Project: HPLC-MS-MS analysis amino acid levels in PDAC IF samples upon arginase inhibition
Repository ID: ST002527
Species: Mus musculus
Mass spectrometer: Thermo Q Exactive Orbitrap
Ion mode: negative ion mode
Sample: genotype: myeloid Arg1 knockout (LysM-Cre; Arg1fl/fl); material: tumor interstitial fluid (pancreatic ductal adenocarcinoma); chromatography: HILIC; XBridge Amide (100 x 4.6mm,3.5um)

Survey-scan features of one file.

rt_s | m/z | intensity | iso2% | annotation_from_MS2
4 | 60.017 | 2.6e6 | - |
5 | 61.018 | 2.0e6 | - |
8 | 61.988 | 1.2e6 | - |
14 | 60.017 | 2.4e6 | - |
18 | 89.025 | 5.0e6 | - |
19 | 60.017 | 2.6e6 | - |
21 | 61.018 | 2.1e6 | - |
22 | 89.025 | 4.9e6 | - |
24 | 88.041 | 8.7e5 | - |
27 | 89.025 | 5.0e6 | - |
27 | 60.017 | 2.5e6 | - |
31 | 116.072 | 1.2e6 | - | C5H10NO2-
33 | 60.017 | 2.6e6 | - |
33 | 61.018 | 2.1e6 | - |
36 | 89.025 | 4.9e6 | - |
41 | 60.017 | 2.5e6 | - |
47 | 65.014 | 2.7e6 | - |
47 | 88.041 | 8.5e5 | - |
61 | 60.017 | 2.5e6 | - |
62 | 65.014 | 3.0e6 | - |
62 | 61.018 | 2.0e6 | - |
64 | 60.017 | 2.6e6 | - |
65 | 89.025 | 4.8e6 | - |
67 | 65.015 | 2.5e6 | - |
72 | 88.041 | 8.7e5 | - |
83 | 61.018 | 2.1e6 | - |
84 | 89.025 | 4.8e6 | - |
84 | 65.014 | 2.7e6 | - |
87 | 88.041 | 8.7e5 | - |
89 | 60.017 | 2.6e6 | - |
98 | 60.017 | 2.6e6 | - |
98 | 88.041 | 8.3e5 | - |
100 | 89.025 | 4.7e6 | - |
104 | 88.041 | 8.4e5 | - |
109 | 60.017 | 2.4e6 | - |
114 | 61.018 | 2.0e6 | - |
115 | 89.025 | 4.3e6 | - |
118 | 116.973 | 8.0e5 | - |
120 | 65.014 | 3.2e6 | - |
121 | 61.018 | 2.0e6 | - |
125 | 65.014 | 3.2e6 | - |
126 | 88.041 | 8.6e5 | - |
128 | 89.025 | 4.6e6 | - |
134 | 89.025 | 4.4e6 | - |
137 | 60.017 | 2.6e6 | - |
138 | 130.087 | 1.7e6 | - |
138 | 88.041 | 8.9e5 | - |
140 | 65.014 | 2.6e6 | - |
140 | 116.072 | 1.1e6 | - | C5H10NO2-
141 | 61.988 | 7.7e5 | - |
148 | 156.991 | 6.2e6 | - |
148 | 89.025 | 4.6e6 | - |
152 | 60.017 | 2.5e6 | - |
159 | 88.041 | 8.2e5 | - |
160 | 141.017 | 1.1e7 | - |
160 | 61.018 | 2.1e6 | - |
162 | 60.017 | 2.8e6 | - |
165 | 89.025 | 4.6e6 | - |
165 | 116.072 | 1.1e6 | - | C5H10NO2-
165 | 88.041 | 8.6e5 | - |
170 | 65.015 | 2.5e6 | - |
170 | 61.018 | 2.0e6 | - |
177 | 89.025 | 4.5e6 | - |
181 | 88.041 | 8.3e5 | - |
183 | 89.025 | 4.3e6 | - |
183 | 60.017 | 2.7e6 | - |
187 | 65.015 | 2.3e6 | - |
190 | 60.017 | 2.7e6 | - |
191 | 141.017 | 1.1e7 | - |
194 | 489.278 | 8.8e5 | 6 |
196 | 459.294 | 2.1e6 | 3 |
196 | 250.145 | 1.6e6 | - |
197 | 465.305 | 3.8e6 | 2 |
199 | 421.227 | 7.6e6 | 3 |
199 | 239.060 | 4.2e6 | - |
199 | 165.041 | 3.7e6 | 6 |
199 | 313.079 | 2.6e6 | - |
199 | 395.245 | 1.0e6 | - |
199 | 223.028 | 7.7e5 | - |
201 | 293.179 | 2.6e6 | - |
201 | 105.960 | 2.1e6 | - |
202 | 231.175 | 9.6e5 | - |
204 | 134.895 | 4.3e6 | - |
204 | 61.018 | 2.9e6 | - |
204 | 136.892 | 1.3e6 | - |
204 | 229.018 | 8.1e5 | - |
205 | 89.025 | 3.9e6 | - |
208 | 60.017 | 5.4e6 | - |
208 | 449.341 | 1.0e6 | - |
209 | 89.025 | 4.3e6 | - |
209 | 445.354 | 4.3e6 | - |
209 | 473.384 | 1.8e6 | - |
211 | 309.174 | 2.2e6 | 15 |
211 | 417.086 | 8.8e5 | - |
212 | 417.322 | 8.9e8 | 4 |
212 | 393.278 | 1.9e8 | 31 |
212 | 325.185 | 8.1e7 | 4 |
212 | 311.169 | 6.8e7 | 4 |
212 | 297.153 | 3.8e7 | 4 |
212 | 265.148 | 2.1e7 | 4 |
212 | 400.307 | 1.9e7 | 3 |
212 | 339.200 | 1.6e7 | 4 |
212 | 305.216 | 6.6e6 | 4 |
212 | 403.307 | 6.3e6 | 4 |
212 | 415.307 | 3.7e6 | - |
212 | 61.988 | 2.5e6 | - |
212 | 104.333 | 2.4e6 | - |
212 | 116.929 | 2.1e6 | - |
212 | 319.232 | 1.8e6 | - |
212 | 199.007 | 1.8e6 | - |
212 | 421.310 | 1.5e6 | 40 |
212 | 417.553 | 1.5e6 | - |
212 | 353.201 | 1.2e6 | - |
212 | 323.169 | 1.0e6 | 45 |
212 | 353.216 | 9.7e5 | - |
212 | 418.215 | 9.3e5 | - |
212 | 203.002 | 9.3e5 | - |
212 | 390.240 | 7.5e5 | - |
213 | 291.200 | 1.0e7 | 4 |
213 | 434.266 | 8.7e6 | 5 |
213 | 374.246 | 5.5e6 | 3 |
213 | 204.981 | 3.6e6 | 4 |
213 | 367.359 | 2.7e6 | - |
213 | 365.343 | 2.3e6 | - |
213 | 363.328 | 2.0e6 | - |
213 | 321.044 | 1.9e6 | - |
213 | 283.137 | 1.8e6 | - |
213 | 359.296 | 1.5e6 | - |
213 | 168.989 | 1.2e6 | - |
213 | 283.110 | 9.7e5 | - |
215 | 389.291 | 9.3e7 | 3 |
215 | 277.184 | 1.2e7 | 5 |
215 | 410.222 | 5.7e6 | 32 |
215 | 417.299 | 4.0e6 | - |
215 | 269.122 | 1.6e6 | - |
215 | 335.296 | 1.2e6 | - |
216 | 188.986 | 3.4e7 | 4 |
216 | 473.218 | 1.0e7 | 6 |
216 | 331.265 | 9.2e6 | 3 |
216 | 365.247 | 9.0e6 | 35 |
216 | 431.302 | 5.2e6 | - |
216 | 309.280 | 2.7e6 | - |
216 | 407.257 | 2.5e6 | 30 |
216 | 311.296 | 2.3e6 | - |
216 | 372.277 | 2.0e6 | - |
217 | 329.249 | 3.7e6 | - |
217 | 433.317 | 1.7e6 | - |
219 | 327.233 | 1.5e7 | 2 |
219 | 307.264 | 4.4e6 | - |
220 | 283.264 | 1.3e8 | 2 |
220 | 303.233 | 1.2e8 | 2 |
220 | 305.249 | 6.3e6 | - |
220 | 449.174 | 3.4e6 | 33 |
220 | 445.200 | 1.8e6 | - |
220 | 409.274 | 1.6e6 | 44 |
220 | 467.315 | 1.2e6 | 44 |
220 | 343.286 | 9.6e5 | - |
220 | 491.360 | 7.8e5 | - |
222 | 281.249 | 7.7e7 | 1 |
222 | 172.992 | 3.2e7 | 4 |
222 | 153.019 | 6.7e6 | - |
222 | 421.156 | 5.6e6 | 29 |
222 | 217.053 | 2.7e6 | - |
222 | 253.018 | 2.4e6 | - |
222 | 269.248 | 1.7e6 | - |
222 | 445.187 | 1.4e6 | - |
222 | 301.218 | 1.1e6 | 63 |
225 | 279.233 | 1.2e8 | 2 |
225 | 315.254 | 2.1e6 | - |
225 | 291.079 | 1.6e6 | - |
225 | 339.210 | 1.0e6 | - |
225 | 267.233 | 9.1e5 | - |
226 | 255.233 | 2.3e8 | 1 |
226 | 253.217 | 2.2e7 | 7 |
226 | 277.217 | 5.8e6 | 14 |
226 | 65.014 | 2.7e6 | - |
226 | 241.217 | 2.2e6 | - |
226 | 353.210 | 1.7e6 | - |
226 | 347.259 | 1.4e6 | - |
226 | 337.237 | 9.5e5 | - |
226 | 377.211 | 9.5e5 | 26 |
227 | 89.025 | 5.3e6 | - |
227 | 251.202 | 2.9e6 | - |
227 | 128.035 | 1.5e6 | - |
227 | 271.061 | 1.4e6 | - |
227 | 343.228 | 1.2e6 | - |
229 | 227.202 | 1.1e7 | 1 |
229 | 212.002 | 5.5e6 | 4 |
229 | 249.186 | 3.6e6 | - |
229 | 151.040 | 7.7e5 | - |
230 | 134.895 | 1.5e6 | - |
230 | 355.205 | 1.3e6 | 30 |
231 | 319.228 | 1.2e7 | 2 |
231 | 225.186 | 6.4e6 | - |
231 | 321.244 | 1.2e6 | - |
233 | 144.046 | 2.1e7 | - |
233 | 223.170 | 7.3e6 | - |
233 | 297.244 | 3.2e6 | 3 |
233 | 299.259 | 1.4e6 | - |
235 | 293.212 | 2.4e6 | - |
236 | 295.228 | 8.7e6 | 2 |
236 | 271.228 | 3.9e6 | - |
236 | 199.170 | 2.8e6 | - |
236 | 121.030 | 1.8e6 | - |
236 | 188.002 | 8.7e5 | - |
237 | 269.212 | 6.6e6 | - |
237 | 265.157 | 1.1e6 | - |
237 | 221.155 | 1.0e6 | - |
237 | 401.041 | 8.0e5 | - |
239 | 197.155 | 2.7e6 | - |
239 | 249.032 | 1.4e6 | - |
240 | 267.197 | 1.1e7 | - |
242 | 112.986 | 3.3e6 | - |
243 | 243.197 | 7.7e6 | 1 |
243 | 60.017 | 4.6e6 | - |
243 | 89.025 | 4.4e6 | - |
243 | 195.139 | 1.6e6 | - |
245 | 241.181 | 2.7e7 | 1 |
245 | 279.197 | 1.0e7 | 2 |
245 | 146.908 | 1.6e6 | - |
245 | 155.874 | 1.1e6 | - |
245 | 178.881 | 9.0e5 | - |
246 | 118.041 | 3.0e6 | - |
246 | 116.072 | 1.2e6 | - | C5H10NO2-
248 | 239.165 | 3.8e7 | 1 |
248 | 130.087 | 2.0e6 | - |
248 | 360.715 | 9.0e5 | - |
248 | 224.804 | 7.5e5 | - |
248 | 171.139 | 7.5e5 | - |
249 | 126.905 | 2.7e7 | - |
249 | 316.739 | 1.9e6 | - |
249 | 215.838 | 1.1e6 | - |
249 | 275.142 | 9.2e5 | 34 |
249 | 362.715 | 8.3e5 | - |
249 | 318.738 | 8.1e5 | - |
251 | 169.124 | 1.6e6 | - |
251 | 123.902 | 1.1e6 | - |
251 | 248.080 | 9.2e5 | - |
251 | 134.895 | 8.3e5 | - |
252 | 385.200 | 2.0e7 | 4 |
252 | 215.165 | 1.0e7 | - |
252 | 89.025 | 5.8e6 | - |
252 | 237.150 | 2.5e6 | - |
252 | 157.123 | 1.0e6 | - |
253 | 213.150 | 1.0e7 | - |
253 | 187.134 | 3.4e6 | - |
253 | 351.218 | 2.6e6 | - |
253 | 165.092 | 1.5e6 | - |
253 | 137.025 | 1.3e6 | - |
253 | 239.033 | 1.2e6 | 5 |
253 | 155.002 | 1.2e6 | - |
255 | 88.041 | 9.5e5 | - |
261 | 89.025 | 8.3e6 | - |
261 | 61.988 | 1.9e6 | - |
261 | 217.003 | 1.8e6 | - |
261 | 188.986 | 1.5e6 | - |
262 | 65.014 | 2.2e6 | - |
262 | 88.041 | 9.5e5 | - |
265 | 65.014 | 2.1e6 | - |
266 | 61.988 | 4.1e6 | - |
269 | 89.025 | 8.4e6 | - |
269 | 60.017 | 3.6e6 | - |
269 | 65.014 | 2.4e6 | - |
271 | 61.018 | 2.4e6 | - |
271 | 130.087 | 2.2e6 | - |
272 | 126.905 | 2.7e7 | - |
275 | 116.072 | 1.4e6 | - | C5H10NO2-
275 | 316.739 | 1.2e6 | - |
277 | 88.041 | 1.0e6 | - |
281 | 61.988 | 5.0e6 | - |
281 | 60.017 | 3.4e6 | - |
282 | 89.025 | 6.9e6 | - |
282 | 65.014 | 2.3e6 | - |
284 | 129.056 | 8.0e6 | - |
284 | 60.017 | 3.6e6 | - |
287 | 88.041 | 9.4e5 | - |
293 | 61.988 | 6.8e6 | - |
293 | 254.982 | 1.7e6 | 4 |
294 | 146.966 | 3.0e6 | - |
294 | 300.922 | 2.1e6 | 1 |
294 | 209.949 | 1.7e6 | 13 |
297 | 61.988 | 7.0e6 | - |
300 | 60.017 | 3.7e6 | - |
309 | 61.018 | 2.2e6 | - |
309 | 88.041 | 9.3e5 | - |
315 | 65.014 | 2.7e6 | - |
316 | 236.005 | 5.2e6 | 2 |
318 | 61.988 | 7.7e6 | - |
319 | 89.025 | 4.2e6 | - |
319 | 65.014 | 2.6e6 | - |
319 | 88.041 | 8.8e5 | - |
319 | 162.940 | 7.8e5 | - |
321 | 134.895 | 5.9e6 | - |
321 | 136.892 | 2.0e6 | - |
322 | 128.035 | 1.4e6 | - | C5H6NO3-
324 | 135.921 | 7.7e5 | - |
325 | 119.947 | 8.4e5 | - |
327 | 208.986 | 1.4e7 | 32 |
327 | 155.002 | 2.3e6 | - |
327 | 116.973 | 1.2e6 | - |
327 | 132.947 | 1.1e6 | - |
328 | 233.030 | 7.7e6 | 1 |
328 | 129.020 | 4.7e6 | - |
328 | 116.929 | 2.5e6 | - |
328 | 416.022 | 1.5e6 | 3 |
328 | 269.212 | 8.4e5 | - |
330 | 241.181 | 1.4e7 | 1 |
330 | 243.196 | 3.7e6 | - |
330 | 267.197 | 2.8e6 | - |
331 | 129.056 | 8.4e7 | - |
331 | 239.165 | 2.0e7 | 1 |
331 | 213.150 | 1.1e7 | - |
331 | 248.080 | 3.6e6 | - |
331 | 89.025 | 3.3e6 | - |
331 | 165.092 | 1.9e6 | - |
331 | 237.150 | 1.5e6 | - |
331 | 265.075 | 1.4e6 | - |
331 | 303.072 | 1.2e6 | - |
332 | 385.200 | 2.7e7 | 5 |
332 | 187.134 | 1.3e7 | 1 |
332 | 351.218 | 1.0e7 | - |
332 | 215.165 | 9.1e6 | - |
332 | 60.017 | 4.2e6 | - |
332 | 202.051 | 2.5e6 | - |
332 | 61.018 | 2.5e6 | - |
332 | 185.118 | 1.4e6 | - |
332 | 209.095 | 1.3e6 | - |
332 | 188.952 | 9.9e5 | - |
332 | 333.207 | 9.6e5 | - |
332 | 297.134 | 8.4e5 | - |
332 | 357.156 | 7.8e5 | - |
334 | 498.290 | 7.5e5 | - |
335 | 133.992 | 1.3e6 | - |
337 | 135.012 | 1.1e7 | 4 |
337 | 285.182 | 4.3e6 | 1 |
337 | 195.079 | 1.8e6 | - |
338 | 261.138 | 4.0e6 | 28 |
340 | 125.036 | 1.9e6 | - |
341 | 60.017 | 3.6e6 | - |
344 | 115.040 | 1.4e7 | - |
344 | 289.057 | 2.2e6 | 2 |
348 | 135.045 | 4.6e6 | - |
348 | 374.222 | 2.0e6 | 28 |
348 | 188.072 | 1.9e6 | - |
348 | 128.035 | 1.4e6 | - | C5H6NO3-
350 | 125.036 | 1.8e7 | 1 |
350 | 65.014 | 2.5e6 | - |
351 | 61.018 | 2.4e6 | - |
353 | 159.103 | 4.3e6 | - |
353 | 88.041 | 8.9e5 | - |
354 | 436.284 | 9.7e5 | - |
354 | 383.244 | 7.6e5 | 3 |
361 | 78.919 | 9.9e5 | - |
361 | 369.229 | 7.5e5 | 3 |
363 | 487.306 | 4.4e6 | 27 |
363 | 65.015 | 2.0e6 | - |
363 | 80.917 | 1.3e6 | - |
364 | 353.234 | 8.3e5 | - |
366 | 78.919 | 2.1e6 | - |
367 | 111.020 | 9.1e6 | - |
367 | 134.895 | 1.8e6 | - |
368 | 277.060 | 4.3e6 | 31 |
368 | 121.030 | 2.5e6 | - |
368 | 61.018 | 2.2e6 | - |
368 | 241.083 | 1.6e6 | - |
368 | 301.104 | 1.2e6 | - |
368 | 88.041 | 8.9e5 | - |
371 | 80.917 | 9.5e6 | - |
371 | 321.009 | 2.8e6 | 101 |
371 | 134.895 | 1.9e6 | - |
371 | 128.035 | 1.4e6 | - | C5H6NO3-
373 | 78.919 | 9.0e6 | - |
374 | 111.020 | 6.4e7 | - |
374 | 204.067 | 1.1e6 | - |
374 | 236.093 | 9.3e5 | - |
376 | 80.917 | 1.0e7 | - |
376 | 78.919 | 9.6e6 | - |
376 | 252.935 | 4.9e6 | 102 |
376 | 131.071 | 1.4e6 | - |
377 | 89.025 | 8.6e6 | - |
379 | 465.166 | 1.2e7 | 3 |
379 | 261.044 | 1.1e6 | - |
379 | 270.946 | 7.7e5 | 100 |
381 | 165.056 | 1.5e6 | 3 |
381 | 202.109 | 1.4e6 | - |
381 | 206.082 | 8.6e5 | - |
383 | 130.087 | 2.2e6 | - |
383 | 306.994 | 1.4e6 | 101 |
383 | 116.072 | 1.3e6 | - | C5H10NO2-
383 | 87.009 | 7.5e5 | - |
384 | 263.044 | 4.3e6 | 29 |
384 | 88.041 | 9.6e5 | - |
384 | 227.067 | 8.5e5 | - |
386 | 65.014 | 2.2e6 | - |
389 | 291.072 | 8.9e5 | - |
390 | 172.098 | 9.5e5 | - |
391 | 87.009 | 7.6e7 | 1 |
391 | 117.056 | 1.1e7 | - |
391 | 89.025 | 1.1e7 | - |
391 | 131.071 | 2.7e6 | - |
